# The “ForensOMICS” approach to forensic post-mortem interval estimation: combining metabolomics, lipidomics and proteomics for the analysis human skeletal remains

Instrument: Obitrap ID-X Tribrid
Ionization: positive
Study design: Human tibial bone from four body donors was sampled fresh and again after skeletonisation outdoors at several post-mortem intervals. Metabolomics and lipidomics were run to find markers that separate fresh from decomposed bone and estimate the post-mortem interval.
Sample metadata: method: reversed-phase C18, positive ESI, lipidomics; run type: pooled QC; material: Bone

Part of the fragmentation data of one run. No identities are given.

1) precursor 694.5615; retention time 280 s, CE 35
> 81.9081 38%
> 89.0594 89%
> 133.0859 52%
> 133.1013 49%
> 286.8521 38%
> 293.2108 82%
> 339.2897 50%
> 367.2487 48%
> 426.0873 41%
> 459.1118 41%
> 491.3737 53%
> 531.4060 41%
> 602.8859 35%
> 631.4937 100%

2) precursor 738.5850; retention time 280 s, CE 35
> 103.1133 62%
> 108.9210 48%
> 116.9603 66%
> 120.9783 55%
> 143.1362 71%
> 158.1349 76%
> 173.8930 75%
> 186.8681 72%
> 291.8982 83%
> 532.0080 100%
> 587.5929 84%

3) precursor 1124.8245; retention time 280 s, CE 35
> 107.0121 23%
> 123.9144 28%
> 133.0857 100%
> 134.8381 27%
> 149.8951 35%
> 177.1114 57%
> 196.9280 39%
> 254.2498 47%
> 332.7082 42%
> 360.3662 52%
> 379.8348 45%
> 409.3058 41%
> 730.2894 44%

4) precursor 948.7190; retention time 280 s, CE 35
> 114.8563 12%
> 133.0857 100%
> 134.0889 20%
> 150.9711 14%
> 175.0968 19%
> 177.1117 46%
> 228.8959 19%
> 646.7357 24%
> 706.4592 24%
> 750.1068 25%
> 764.4677 24%
> 932.6942 43%

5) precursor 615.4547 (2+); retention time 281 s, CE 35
> 173.4596 7%
> 335.2187 7%
> 617.4737 100%

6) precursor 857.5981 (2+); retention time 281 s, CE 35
> 173.4586 8%
> 441.2973 100%
> 859.5970 6%

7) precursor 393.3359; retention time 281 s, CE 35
> 81.0131 16%
> 127.0388 100%
> 198.2529 16%
> 245.8479 16%

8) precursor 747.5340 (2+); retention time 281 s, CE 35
> 131.0699 10%
> 133.0857 100%
> 173.4580 91%
> 173.4672 15%
> 175.0958 9%
> 177.1118 45%
> 221.1383 20%
> 385.3692 15%
> 739.5213 20%
> 851.7099 11%
> 943.5630 10%
> 1124.8093 10%
> 1168.8622 10%
> 1169.8396 13%

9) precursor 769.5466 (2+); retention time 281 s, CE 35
> 131.0699 10%
> 133.0856 100%
> 173.4587 76%
> 177.1118 47%
> 199.1252 15%
> 221.1382 24%
> 265.1643 13%
> 309.1907 13%
> 341.3409 14%
> 769.5454 16%
> 1124.8236 11%
> 1256.9033 14%
> 1300.9102 14%
> 1347.9745 11%

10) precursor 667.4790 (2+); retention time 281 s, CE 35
> 131.0702 9%
> 133.0856 100%
> 173.4599 76%
> 177.1119 43%
> 199.1252 19%
> 221.1381 29%
> 313.3097 13%
> 357.3366 11%
> 492.3777 12%
> 493.3898 19%
> 632.4948 26%
> 659.4686 11%
> 659.9684 9%
> 1048.6454 10%

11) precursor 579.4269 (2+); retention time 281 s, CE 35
> 133.0856 100%
> 134.0891 12%
> 147.3467 11%
> 147.3562 23%
> 147.3671 11%
> 147.3772 11%
> 173.4615 52%
> 177.1118 51%
> 221.1378 28%
> 283.1750 14%
> 313.3097 11%
> 353.2164 11%
> 561.4535 16%
> 920.6912 11%

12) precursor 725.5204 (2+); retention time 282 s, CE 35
> 133.0856 100%
> 173.4552 20%
> 173.4649 20%
> 177.1118 44%
> 199.1250 9%
> 221.1378 13%
> 243.1513 9%
> 341.3417 14%
> 353.2166 10%
> 717.0046 10%
> 717.5074 11%
> 725.5172 12%
> 916.5637 8%
> 1081.7982 9%

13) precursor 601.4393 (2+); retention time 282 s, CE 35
> 117.0907 16%
> 133.0856 100%
> 134.0891 8%
> 173.4619 62%
> 177.1118 45%
> 199.1251 11%
> 221.1381 24%
> 313.3098 12%
> 314.3144 9%
> 358.3410 8%
> 416.2563 8%
> 417.2594 9%
> 785.4919 8%
> 965.7184 10%

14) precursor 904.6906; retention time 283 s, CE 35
> 114.9319 41%
> 123.9958 43%
> 133.0858 100%
> 133.8641 37%
> 244.9812 51%
> 285.0522 54%
> 302.3391 55%
> 349.2390 56%
> 676.0957 62%
> 735.2277 57%
> 823.6038 64%

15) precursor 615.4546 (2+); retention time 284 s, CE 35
> 335.2189 10%
> 617.4740 100%

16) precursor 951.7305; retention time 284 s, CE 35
> 95.0854 51%
> 119.0854 39%
> 133.0857 62%
> 142.1730 40%
> 154.9188 48%
> 154.9266 50%
> 218.9416 46%
> 233.9612 46%
> 277.2162 100%
> 293.7025 52%
> 295.2255 63%
> 375.4195 56%
> 459.3479 53%
> 593.0437 49%

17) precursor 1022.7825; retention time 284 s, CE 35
> 109.1005 54%
> 133.0852 65%
> 135.1167 70%
> 161.1319 69%
> 220.9470 74%
> 296.2358 96%
> 310.0316 80%
> 329.8757 93%
> 686.1435 100%
> 787.2242 89%

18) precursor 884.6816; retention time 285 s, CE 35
> 109.1010 80%
> 128.9308 55%
> 149.8644 58%
> 216.1738 71%
> 257.0536 70%
> 257.1071 63%
> 277.2166 74%
> 333.0440 61%
> 351.6996 63%
> 353.1386 64%
> 355.1838 60%
> 493.3908 87%
> 495.3676 100%
> 823.2141 84%

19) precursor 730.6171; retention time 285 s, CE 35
> 89.0601 100%
> 90.8713 20%
> 133.0866 66%
> 177.1127 46%
> 313.2762 28%
> 409.3039 25%
> 467.3772 34%
> 486.5908 23%
> 507.4076 42%
> 534.4279 30%
> 535.4305 40%
> 693.5909 22%

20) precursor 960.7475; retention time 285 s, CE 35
> 98.0167 38%
> 108.0502 49%
> 122.9225 66%
> 132.1373 47%
> 139.8790 55%
> 151.1469 64%
> 160.0798 59%
> 277.2148 88%
> 340.7730 70%
> 342.8794 78%
> 446.0716 66%
> 704.4761 100%
> 845.8607 72%
> 907.6888 71%

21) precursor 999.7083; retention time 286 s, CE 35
> 139.8271 2%
> 177.7866 2%
> 195.7671 3%
> 273.0802 3%
> 312.9820 3%
> 434.5165 3%
> 537.4274 3%
> 823.5333 4%
> 911.6200 10%
> 999.7066 100%

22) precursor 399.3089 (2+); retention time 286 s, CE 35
> 129.0900 1%
> 141.2727 1%
> 170.1089 1%
> 173.4583 14%
> 190.4736 1%
> 230.1781 2%
> 296.2931 2%
> 300.8331 2%
> 389.4832 1%
> 399.3078 100%
> 535.7072 2%
> 591.5975 1%
> 610.2915 2%
> 721.2932 1%

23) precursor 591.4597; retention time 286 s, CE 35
> 74.0393 1%
> 139.1111 1%
> 195.0988 8%
> 236.9224 1%
> 237.0208 1%
> 289.1991 1%
> 307.2108 1%
> 308.2112 2%
> 309.2059 1%
> 320.3377 1%
> 335.2186 19%
> 461.3237 2%
> 573.4888 1%
> 591.4584 100%

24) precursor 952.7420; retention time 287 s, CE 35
> 95.0853 56%
> 106.0738 45%
> 106.0774 52%
> 107.0856 32%
> 133.0859 37%
> 143.0699 25%
> 148.8997 30%
> 277.2160 43%
> 282.9929 42%
> 313.2727 44%
> 505.3549 44%
> 507.4036 46%
> 589.4840 100%
> 843.3691 41%

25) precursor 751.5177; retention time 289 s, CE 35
> 86.0964 1%
> 104.0403 1%
> 107.1262 1%
> 144.1679 1%
> 151.8994 1%
> 164.1987 1%
> 260.7680 1%
> 506.3613 1%
> 717.4590 1%
> 745.2274 1%
> 751.5190 100%

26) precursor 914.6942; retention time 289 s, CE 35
> 135.0803 63%
> 146.0056 64%
> 172.0406 67%
> 172.1844 66%
> 178.0154 66%
> 200.0661 64%
> 204.9919 72%
> 227.1279 79%
> 260.9214 82%
> 624.6260 93%
> 642.2766 98%
> 679.4787 97%
> 728.4136 100%
> 829.1014 82%

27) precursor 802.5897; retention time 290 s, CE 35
> 89.0595 8%
> 124.9997 5%
> 184.0731 100%
> 335.2190 6%
> 393.1271 5%
> 485.8008 6%
> 497.8212 6%
> 621.1583 5%
> 727.8094 6%
> 734.5625 16%
> 784.5826 20%
> 786.9763 5%
> 799.9213 5%
> 802.5838 60%

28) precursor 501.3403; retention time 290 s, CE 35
> 235.9098 3%
> 257.2108 3%
> 317.2219 3%
> 319.1366 3%
> 443.3347 5%
> 487.2636 3%
> 501.3393 100%

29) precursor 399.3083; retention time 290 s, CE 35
> 96.0026 1%
> 122.9729 2%
> 140.9569 1%
> 158.8078 1%
> 194.0121 1%
> 218.0298 2%
> 247.8662 1%
> 296.2939 3%
> 300.8360 2%
> 399.3082 100%

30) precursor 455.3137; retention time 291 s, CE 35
> 67.0541 14%
> 109.1009 18%
> 155.1064 16%
> 173.1170 20%
> 238.9885 6%
> 354.8342 6%
> 455.3134 100%

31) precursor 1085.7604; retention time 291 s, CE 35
> 110.8580 1%
> 121.9921 1%
> 140.0201 1%
> 149.1131 1%
> 160.9052 1%
> 172.9866 1%
> 555.9005 1%
> 644.3844 2%
> 646.4116 1%
> 948.3344 1%
> 1085.7521 100%

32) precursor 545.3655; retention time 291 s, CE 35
> 94.0783 3%
> 183.9016 3%
> 244.9039 3%
> 317.2070 3%
> 487.3645 4%
> 545.3645 100%

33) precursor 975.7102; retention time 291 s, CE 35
> 107.1033 3%
> 128.9527 4%
> 133.0860 6%
> 203.0182 4%
> 252.1178 5%
> 296.2235 5%
> 432.4288 5%
> 442.1174 5%
> 599.9848 6%
> 887.6099 10%
> 942.4183 6%
> 975.7038 100%

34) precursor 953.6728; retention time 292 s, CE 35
> 95.0853 1%
> 105.9623 2%
> 105.9662 2%
> 133.0859 3%
> 177.1114 1%
> 194.7690 1%
> 213.0168 1%
> 233.1550 1%
> 277.2156 2%
> 293.2105 2%
> 396.6630 1%
> 407.0135 1%
> 606.4799 1%
> 953.6729 100%

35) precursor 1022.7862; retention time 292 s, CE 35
> 109.1007 64%
> 113.9886 45%
> 174.1702 72%
> 199.1993 91%
> 244.8078 74%
> 255.0354 97%
> 421.2051 84%
> 684.0739 87%
> 785.4879 100%
> 927.2360 95%

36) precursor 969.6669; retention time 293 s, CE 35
> 103.0466 2%
> 115.1230 2%
> 228.0103 3%
> 340.1473 3%
> 350.0623 3%
> 359.7872 3%
> 494.0037 3%
> 547.1643 3%
> 969.6597 100%

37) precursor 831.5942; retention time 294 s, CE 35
> 93.0697 3%
> 95.0853 5%
> 106.9875 3%
> 109.0254 3%
> 113.8788 3%
> 150.0136 4%
> 163.0644 4%
> 163.0949 5%
> 251.2831 6%
> 316.2118 5%
> 341.6581 5%
> 581.6519 5%
> 831.5933 100%

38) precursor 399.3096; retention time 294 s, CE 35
> 112.9768 3%
> 129.0541 3%
> 169.0080 3%
> 293.8933 3%
> 321.8654 3%
> 399.3080 100%

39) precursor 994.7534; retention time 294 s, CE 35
> 109.1009 81%
> 121.1010 86%
> 133.0855 65%
> 135.1166 55%
> 147.1164 54%
> 177.1271 50%
> 273.8885 50%
> 277.2169 92%
> 289.8291 52%
> 293.2103 100%
> 305.6903 51%
> 408.7520 51%
> 491.3748 78%
> 750.7453 56%

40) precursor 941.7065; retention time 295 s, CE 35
> 115.1410 7%
> 157.0192 9%
> 178.7870 11%
> 184.8406 12%
> 190.8329 11%
> 249.0413 13%
> 358.0943 12%
> 365.3185 14%
> 519.9850 13%
> 941.6970 100%

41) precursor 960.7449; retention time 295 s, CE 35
> 107.0853 69%
> 109.1262 42%
> 114.8789 51%
> 133.0858 96%
> 148.1959 62%
> 150.1212 55%
> 161.1158 65%
> 177.1117 85%
> 293.2117 100%
> 661.4009 87%
> 711.5072 87%
> 766.7623 87%

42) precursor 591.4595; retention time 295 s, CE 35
> 95.0850 11%
> 120.9111 11%
> 122.8793 8%
> 223.0249 10%
> 290.8233 10%
> 485.0548 8%
> 573.4402 30%
> 573.4835 20%
> 591.4581 100%

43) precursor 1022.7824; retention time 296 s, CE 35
> 106.9864 60%
> 120.8358 58%
> 133.0133 60%
> 135.1669 74%
> 264.2098 100%
> 281.3531 81%
> 388.4014 89%
> 444.1303 82%
> 720.2309 95%

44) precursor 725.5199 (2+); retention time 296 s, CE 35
> 133.0856 83%
> 173.4568 100%
> 173.4661 36%
> 177.1120 36%
> 221.1375 12%
> 259.5867 11%
> 309.1898 12%
> 414.4063 11%
> 418.5461 11%
> 503.1680 12%
> 503.6003 12%
> 741.4678 12%
> 870.9291 13%
> 1283.6531 13%

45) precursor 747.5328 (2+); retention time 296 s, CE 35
> 133.0856 53%
> 147.3411 18%
> 147.3514 21%
> 147.3609 50%
> 147.3708 17%
> 147.3804 18%
> 173.4600 100%
> 177.1117 28%
> 322.4822 16%
> 431.0891 16%
> 474.2606 18%
> 677.8028 17%
> 871.5695 20%
> 1249.2203 21%

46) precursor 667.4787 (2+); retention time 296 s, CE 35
> 131.0699 15%
> 133.0857 100%
> 173.4612 73%
> 177.1118 58%
> 199.1245 13%
> 221.1379 36%
> 309.1905 12%
> 313.3104 18%
> 357.3370 11%
> 659.4688 14%
> 667.4750 11%
> 872.5423 16%
> 964.7131 12%
> 1096.7914 12%

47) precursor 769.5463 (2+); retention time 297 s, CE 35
> 133.0856 100%
> 147.3552 23%
> 147.3652 19%
> 147.3747 10%
> 173.4544 16%
> 173.4638 37%
> 177.1118 52%
> 199.1243 12%
> 221.1384 12%
> 341.3412 14%
> 353.2169 11%
> 761.5308 14%
> 769.5430 28%
> 1169.8358 11%

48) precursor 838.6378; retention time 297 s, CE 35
> 89.0595 72%
> 106.9994 34%
> 109.1009 100%
> 133.0855 67%
> 153.8033 42%
> 213.2516 56%
> 220.8496 53%
> 227.1275 66%
> 227.2001 99%
> 304.1721 51%
> 344.0838 64%

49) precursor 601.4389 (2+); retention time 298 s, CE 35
> 117.0907 10%
> 133.0856 100%
> 134.0892 15%
> 173.4539 13%
> 173.4631 59%
> 177.1119 33%
> 199.1251 14%
> 221.1378 17%
> 222.1410 11%
> 239.1477 12%
> 265.1643 11%
> 465.3583 10%
> 584.4730 10%
> 785.4943 11%

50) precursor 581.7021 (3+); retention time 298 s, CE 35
> 147.3425 17%
> 147.3522 29%
> 147.3535 22%
> 147.3632 40%
> 173.4613 100%
> 177.1118 46%
> 199.1248 25%
> 221.1375 33%
> 282.2781 17%
> 518.4918 58%
> 536.5046 59%
> 637.5129 17%
> 780.8618 16%
> 988.9499 17%

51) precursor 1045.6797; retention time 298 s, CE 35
> 112.9204 45%
> 129.9773 49%
> 133.8460 59%
> 144.9444 59%
> 159.0914 100%
> 179.8246 73%
> 261.8097 68%
> 262.1846 70%
> 395.0982 71%
> 455.9015 74%
> 505.4182 86%
> 692.7186 88%
> 787.4749 93%
> 997.3663 82%

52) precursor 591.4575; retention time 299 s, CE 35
> 81.0695 49%
> 89.0596 44%
> 121.0269 29%
> 133.0856 43%
> 141.0055 31%
> 245.9203 32%
> 290.9764 41%
> 323.0865 33%
> 536.3066 31%
> 573.4890 47%
> 591.4557 100%

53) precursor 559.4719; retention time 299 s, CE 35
> 81.0697 48%
> 83.0851 34%
> 85.9472 33%
> 89.0595 100%
> 95.0853 66%
> 97.1009 40%
> 133.0854 32%
> 151.1115 53%
> 265.2521 33%
> 268.8120 30%
> 277.2162 100%
> 395.9395 29%
> 541.4630 35%
> 559.4764 62%

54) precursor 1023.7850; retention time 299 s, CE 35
> 168.9489 67%
> 345.4230 84%
> 574.6488 93%
> 694.2775 100%
> 822.9368 78%
> 847.4742 87%
> 1020.0625 75%

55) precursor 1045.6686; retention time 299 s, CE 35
> 109.1047 40%
> 156.1417 55%
> 157.1774 50%
> 159.0909 100%
> 214.1821 63%
> 283.1425 61%
> 505.4161 97%
> 533.4083 99%
> 551.4188 74%
> 580.7246 66%
> 625.6102 63%
> 673.6435 66%
> 696.4691 87%
> 1017.6740 90%

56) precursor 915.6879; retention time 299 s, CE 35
> 116.1224 9%
> 125.8580 9%
> 132.1252 9%
> 148.1821 10%
> 173.9479 12%
> 258.3261 12%
> 276.1469 12%
> 821.9485 13%
> 915.6812 100%

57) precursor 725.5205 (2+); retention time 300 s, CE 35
> 133.0856 100%
> 134.0891 11%
> 173.4560 53%
> 173.4654 33%
> 177.1119 52%
> 221.1380 32%
> 341.3418 18%
> 385.3672 17%
> 717.5092 16%
> 725.5189 18%
> 916.5616 10%
> 1004.6217 11%
> 1168.8405 14%
> 1212.8685 12%

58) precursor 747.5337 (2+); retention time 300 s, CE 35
> 133.0855 100%
> 173.4556 49%
> 173.4653 46%
> 177.1117 44%
> 199.1249 17%
> 221.1377 23%
> 265.1643 11%
> 283.1746 9%
> 309.1899 10%
> 353.2160 15%
> 385.3681 19%
> 614.2045 8%
> 1077.9216 8%
> 1256.9197 9%

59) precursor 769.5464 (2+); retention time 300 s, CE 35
> 133.0856 100%
> 173.4619 68%
> 177.1118 51%
> 221.1378 19%
> 309.1920 10%
> 341.3414 17%
> 385.3683 9%
> 397.2423 10%
> 769.5461 15%
> 916.5725 10%
> 1004.6157 13%
> 1005.6191 10%
> 1048.6455 11%
> 1257.9084 11%

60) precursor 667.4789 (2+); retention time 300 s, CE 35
> 133.0856 100%
> 173.4597 81%
> 177.1117 34%
> 199.1244 9%
> 221.1381 19%
> 265.1627 8%
> 313.3092 15%
> 338.4669 8%
> 341.7768 11%
> 357.3368 11%
> 828.5162 9%
> 873.5427 11%
> 1052.7607 16%
> 1096.7899 9%

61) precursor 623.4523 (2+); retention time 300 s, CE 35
> 117.0910 8%
> 133.0856 100%
> 147.3451 8%
> 147.3549 22%
> 147.3647 12%
> 173.4590 46%
> 177.1117 36%
> 199.1252 11%
> 221.1380 36%
> 265.1641 11%
> 277.2166 9%
> 279.2324 12%
> 296.2300 11%
> 313.3100 14%

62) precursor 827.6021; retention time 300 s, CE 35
> 89.0594 4%
> 95.0904 5%
> 120.9683 4%
> 122.8373 5%
> 137.9018 5%
> 164.1742 6%
> 173.9852 5%
> 184.0730 38%
> 671.4786 9%
> 827.6005 100%

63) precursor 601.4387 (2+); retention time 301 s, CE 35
> 133.0857 64%
> 166.2306 13%
> 173.4578 100%
> 177.1123 26%
> 262.6912 13%
> 304.3969 14%
> 324.9363 12%
> 326.1377 12%
> 402.9438 14%
> 479.1440 12%
> 660.2667 14%
> 801.5018 12%
> 851.7001 12%
> 1117.5328 12%

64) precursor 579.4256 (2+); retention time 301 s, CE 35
> 117.0907 13%
> 133.0856 100%
> 134.0891 22%
> 173.4580 59%
> 177.1120 52%
> 221.1380 31%
> 221.6401 9%
> 237.1888 8%
> 283.1755 12%
> 313.3113 10%
> 450.7762 12%
> 784.4868 9%
> 877.6668 9%
> 965.7158 9%

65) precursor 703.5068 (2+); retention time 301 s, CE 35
> 133.0857 27%
> 156.5150 9%
> 165.2701 9%
> 173.4537 16%
> 173.4629 100%
> 177.1120 25%
> 214.5101 11%
> 218.6674 9%
> 289.8658 10%
> 478.1677 10%
> 589.7310 11%
> 625.6746 10%
> 742.6879 14%
> 1380.5426 13%

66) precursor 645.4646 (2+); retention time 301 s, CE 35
> 117.0907 17%
> 133.0856 49%
> 173.4548 65%
> 173.4644 100%
> 177.1120 29%
> 221.1378 16%
> 259.3508 14%
> 272.3710 15%
> 287.1411 18%
> 324.3623 16%
> 388.3939 15%
> 635.8010 19%
> 813.7277 17%
> 963.7655 20%

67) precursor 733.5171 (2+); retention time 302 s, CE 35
> 133.0857 48%
> 155.0987 8%
> 173.4626 100%
> 174.5871 8%
> 177.1117 24%
> 192.6657 7%
> 221.1384 13%
> 250.9847 7%
> 309.6270 8%
> 487.4159 9%
> 557.7083 9%
> 619.6646 8%
> 694.9382 9%
> 894.5724 10%

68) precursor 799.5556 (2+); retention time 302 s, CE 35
> 133.0857 32%
> 169.3406 7%
> 173.4573 100%
> 173.4667 27%
> 177.1117 21%
> 198.8041 7%
> 199.1246 10%
> 214.5246 7%
> 242.4226 8%
> 265.1636 8%
> 300.4727 8%
> 694.3515 8%
> 1231.4519 8%
> 1288.3633 10%

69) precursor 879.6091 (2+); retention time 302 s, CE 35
> 143.4738 5%
> 143.6484 5%
> 145.9556 5%
> 152.2951 4%
> 164.7996 6%
> 173.4584 100%
> 242.1243 5%
> 275.8931 6%
> 328.9933 6%
> 416.9912 7%
> 603.6194 6%
> 612.5549 6%
> 649.5053 7%
> 1418.2986 6%

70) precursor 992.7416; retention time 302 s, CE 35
> 133.0857 100%
> 134.0890 25%
> 139.1786 29%
> 152.0531 28%
> 158.8178 35%
> 177.1118 52%
> 221.1379 36%
> 299.0186 37%
> 341.3411 40%
> 389.9413 34%
> 547.6035 34%
> 605.0311 39%
> 968.6496 40%
> 976.7200 51%

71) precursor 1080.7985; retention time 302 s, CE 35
> 117.0903 29%
> 127.9164 23%
> 133.0857 100%
> 165.8914 27%
> 177.1119 40%
> 192.8401 35%
> 224.2328 33%
> 342.3458 35%

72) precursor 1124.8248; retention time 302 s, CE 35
> 117.0907 26%
> 133.0856 100%
> 176.9689 28%
> 177.1115 37%
> 232.1679 29%
> 275.0412 31%
> 337.2675 35%
> 537.0152 38%
> 769.9725 33%
> 956.5264 32%
> 1108.8015 57%

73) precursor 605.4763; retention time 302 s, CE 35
> 89.0597 14%
> 106.9259 9%
> 184.0737 9%
> 250.1241 8%
> 277.2172 11%
> 293.8734 9%
> 298.3629 10%
> 418.0577 10%
> 424.7123 9%
> 432.4777 8%
> 433.8513 8%
> 587.4661 18%
> 605.4751 100%

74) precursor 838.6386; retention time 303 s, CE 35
> 95.0854 67%
> 109.1008 58%
> 133.0855 58%
> 227.1279 98%
> 261.2208 82%
> 277.2170 69%
> 352.0520 60%
> 445.2771 57%
> 509.3845 67%
> 521.3492 63%
> 525.3798 84%
> 547.3633 75%
> 663.4829 71%
> 785.5936 100%

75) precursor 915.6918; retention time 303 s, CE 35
> 122.8313 19%
> 133.0854 18%
> 208.8473 19%
> 243.1994 21%
> 317.8517 20%
> 323.6637 19%
> 333.0792 18%
> 387.3008 23%
> 526.8087 19%
> 553.7270 19%
> 689.4328 25%
> 800.6602 22%
> 802.9534 21%
> 915.6834 100%

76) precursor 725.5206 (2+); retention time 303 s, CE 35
> 133.0856 100%
> 173.4557 28%
> 173.4654 22%
> 177.1118 52%
> 199.1250 12%
> 221.1379 32%
> 265.1640 10%
> 309.1906 10%
> 341.3412 19%
> 353.2169 12%
> 717.5069 10%
> 725.5208 12%
> 960.5953 9%
> 1212.8715 9%

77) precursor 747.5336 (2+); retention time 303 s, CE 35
> 133.0856 100%
> 173.4584 38%
> 177.1118 43%
> 199.1249 11%
> 221.1379 25%
> 341.3414 12%
> 353.2170 13%
> 385.3678 8%
> 730.5412 8%
> 739.0200 8%
> 739.5207 11%
> 960.5884 8%
> 1169.8479 8%
> 1256.8942 10%

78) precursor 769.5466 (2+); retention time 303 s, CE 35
> 133.0856 100%
> 173.4576 48%
> 173.4671 10%
> 175.0968 9%
> 177.1118 51%
> 221.1379 29%
> 265.1640 9%
> 341.3409 14%
> 761.5324 10%
> 769.5517 17%
> 916.5701 8%
> 1213.8660 9%
> 1301.9309 8%
> 1389.9816 8%

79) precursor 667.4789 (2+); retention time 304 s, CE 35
> 131.0699 8%
> 133.0855 100%
> 147.3600 19%
> 173.4635 26%
> 177.1116 49%
> 199.1250 17%
> 221.1379 30%
> 283.1749 8%
> 309.1901 9%
> 313.3090 14%
> 353.2166 14%
> 357.3355 10%
> 1096.7867 9%
> 1140.8097 9%

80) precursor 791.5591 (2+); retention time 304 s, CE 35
> 133.0856 100%
> 173.4617 63%
> 177.1118 51%
> 221.1381 28%
> 265.1635 7%
> 283.1740 10%
> 341.3409 16%
> 385.3678 11%
> 397.2436 7%
> 774.5663 11%
> 783.5437 9%
> 973.7888 7%
> 1048.6523 8%
> 1125.8287 9%

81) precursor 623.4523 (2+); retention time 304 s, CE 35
> 117.0907 13%
> 133.0856 100%
> 173.4558 26%
> 173.4655 21%
> 177.1118 35%
> 179.1426 10%
> 199.1248 13%
> 221.1383 19%
> 277.2159 28%
> 278.2193 26%
> 279.2318 14%
> 295.2264 19%
> 296.2299 21%
> 313.3095 13%

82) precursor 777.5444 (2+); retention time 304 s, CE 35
> 133.0856 100%
> 155.0989 8%
> 173.4615 43%
> 177.1118 45%
> 184.0730 61%
> 185.0760 12%
> 199.1252 10%
> 221.1379 20%
> 265.1643 10%
> 283.1744 10%
> 309.1904 8%
> 313.3093 13%
> 769.5328 9%
> 1005.6226 8%

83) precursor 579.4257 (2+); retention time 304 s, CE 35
> 117.0907 17%
> 133.0856 100%
> 147.3584 15%
> 173.4560 19%
> 173.4655 15%
> 177.1118 55%
> 199.1247 21%
> 221.1380 28%
> 280.2351 10%
> 283.1750 13%
> 450.7755 11%
> 679.4088 10%
> 876.6591 12%
> 964.7115 11%

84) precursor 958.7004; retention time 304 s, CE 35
> 104.0852 5%
> 104.9111 5%
> 109.1012 6%
> 133.0856 10%
> 151.0108 7%
> 213.2218 7%
> 237.9854 8%
> 523.2742 10%
> 612.9388 13%
> 659.7584 10%
> 958.7028 100%

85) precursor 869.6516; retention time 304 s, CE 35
> 108.0971 51%
> 122.8697 66%
> 132.8768 64%
> 214.2531 95%
> 221.0614 72%
> 308.7580 100%
> 326.1701 82%
> 431.4262 87%
> 565.7263 98%

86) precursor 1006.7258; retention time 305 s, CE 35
> 124.1382 35%
> 277.2140 44%
> 373.3030 46%
> 873.4164 50%
> 1006.7167 100%

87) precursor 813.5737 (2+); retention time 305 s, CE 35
> 173.4565 69%
> 173.4659 32%
> 177.1117 85%
> 199.1248 21%
> 221.1379 44%
> 243.1508 14%
> 341.3413 19%
> 385.3671 14%
> 805.5610 16%
> 813.5798 100%
> 917.5621 15%
> 1212.8710 15%
> 1213.8771 16%
> 1301.9353 15%

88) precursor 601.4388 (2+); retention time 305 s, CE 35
> 117.0907 16%
> 131.0699 9%
> 133.0856 100%
> 134.0891 13%
> 173.4578 45%
> 173.4672 11%
> 177.1119 41%
> 199.6271 10%
> 221.1378 24%
> 265.1642 11%
> 283.1753 9%
> 584.4718 10%
> 593.9288 11%
> 921.6910 11%

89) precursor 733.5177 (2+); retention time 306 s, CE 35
> 133.0856 100%
> 173.4608 91%
> 177.1118 49%
> 199.1254 16%
> 221.1381 34%
> 243.1516 13%
> 251.6650 12%
> 283.1756 12%
> 309.1901 12%
> 313.3093 12%
> 341.7773 11%
> 353.2160 11%
> 725.5065 11%
> 1184.8307 11%

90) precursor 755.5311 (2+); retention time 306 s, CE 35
> 133.0856 100%
> 134.0891 11%
> 173.4595 85%
> 175.0962 14%
> 177.1117 32%
> 178.1147 11%
> 199.1248 12%
> 221.1380 23%
> 465.3203 16%
> 469.3524 10%
> 547.4689 14%
> 703.5490 10%
> 747.5237 16%
> 1049.6403 12%

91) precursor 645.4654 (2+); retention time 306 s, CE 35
> 133.0856 80%
> 134.0887 15%
> 173.4595 100%
> 177.1118 35%
> 190.9094 11%
> 221.1378 23%
> 258.1755 12%
> 271.4522 11%
> 282.8291 11%
> 730.8978 13%
> 773.8780 11%
> 991.5540 13%
> 1097.5671 12%
> 1236.6520 14%
